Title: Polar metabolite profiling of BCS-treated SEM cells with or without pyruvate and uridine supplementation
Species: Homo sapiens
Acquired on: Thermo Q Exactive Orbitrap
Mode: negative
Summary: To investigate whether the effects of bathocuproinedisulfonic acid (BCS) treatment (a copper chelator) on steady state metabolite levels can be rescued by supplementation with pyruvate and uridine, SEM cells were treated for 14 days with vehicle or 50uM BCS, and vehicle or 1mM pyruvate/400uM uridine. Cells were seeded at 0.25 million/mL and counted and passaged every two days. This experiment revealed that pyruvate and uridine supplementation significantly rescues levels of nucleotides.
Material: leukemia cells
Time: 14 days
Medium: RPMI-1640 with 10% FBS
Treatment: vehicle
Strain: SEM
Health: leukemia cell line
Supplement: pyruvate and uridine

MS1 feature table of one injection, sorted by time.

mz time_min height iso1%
203.986 18.11 3.8e5 -
220.179 18.11 3.5e5 -
759.765 18.11 3.4e5 -
79.865 18.11 3.4e5 -
150.962 18.11 3.3e5 -
878.214 18.11 3.3e5 57
898.210 18.11 3.3e5 54
706.783 18.11 3.2e5 -
408.884 18.11 3.1e5 -
692.785 18.11 2.7e5 -
931.194 18.11 2.2e5 -
185.976 18.11 2.1e5 -
165.973 18.11 1.9e5 -
873.716 18.11 1.9e5 -
895.706 18.11 1.6e5 -
91.638 18.11 1.5e5 -
138.999 18.11 1.5e5 -
127.003 18.11 1.5e5 -
82.087 18.11 1.4e5 -
70.313 18.11 1.4e5 -
697.108 18.11 1.3e5 -
87.974 18.11 1.3e5 -
648.120 18.11 1.2e5 -
334.735 18.11 1.1e5 -
654.302 18.11 1.1e5 -
608.790 18.11 1.0e5 -
412.886 18.11 1.0e5 -
143.071 18.11 9.9e4 -
348.911 18.11 9.7e4 -
336.900 18.13 9.5e5 -
613.301 18.13 5.4e5 -
400.923 18.13 1.9e5 -
334.938 18.13 1.7e5 -
489.853 18.13 1.2e5 -
401.370 18.13 1.5e6 7
864.723 18.13 1.0e6 31
402.873 18.13 9.3e5 -
296.907 18.13 8.0e5 -
789.408 18.13 7.4e5 -
164.964 18.13 6.2e5 -
860.052 18.13 6.1e5 -
309.951 18.13 5.0e5 -
944.027 18.13 3.7e5 -
567.831 18.13 3.2e5 -
343.897 18.13 3.1e5 -
984.179 18.13 2.9e5 -
789.743 18.13 2.3e5 -
812.748 18.13 2.1e5 -
162.905 18.13 2.0e5 -
237.932 18.13 1.8e5 -
860.719 18.13 1.5e5 -
699.776 18.13 1.4e5 -
874.050 18.13 1.2e5 -
400.656 18.13 1.1e5 -
460.824 18.13 9.8e4 -
359.891 18.13 8.3e4 -
374.889 18.13 8.3e4 -
454.351 18.15 1.6e5 -
164.978 18.16 1.0e6 -
272.921 18.16 9.7e5 -
163.963 18.16 8.1e5 -
228.920 18.16 5.3e5 -
614.804 18.16 4.6e5 13
171.960 18.16 4.0e5 -
188.930 18.16 3.1e5 -
560.818 18.16 3.1e5 -
803.406 18.16 2.0e5 -
720.769 18.16 2.0e5 -
719.098 18.16 1.9e5 -
527.330 18.16 1.6e5 -
136.983 18.16 1.4e5 -
85.752 18.16 1.2e5 -
384.875 18.16 9.2e4 -
375.922 18.16 8.2e4 -
439.862 18.16 7.3e4 -
378.911 18.16 6.9e4 -
250.145 18.16 6.7e4 -
257.922 18.18 1.0e5 -
667.285 18.18 9.2e4 -
590.815 18.18 9.2e4 -
269.958 18.18 7.0e5 -
754.087 18.18 4.6e5 -
732.094 18.18 3.9e5 -
726.779 18.18 3.4e5 -
654.792 18.18 2.2e5 -
122.962 18.18 2.1e5 -
168.962 18.18 1.6e5 -
191.950 18.18 1.5e5 -
102.990 18.18 1.4e5 -
297.914 18.18 1.3e5 -
760.760 18.18 1.0e5 -
378.886 18.18 1.0e5 -
449.861 18.18 9.4e4 -
403.878 18.18 9.2e4 -
253.927 18.18 8.3e4 -
417.860 18.18 7.9e4 -
478.857 18.20 8.8e4 -
167.961 18.20 3.3e5 -
182.989 18.20 2.7e5 -
163.014 18.20 1.9e5 -
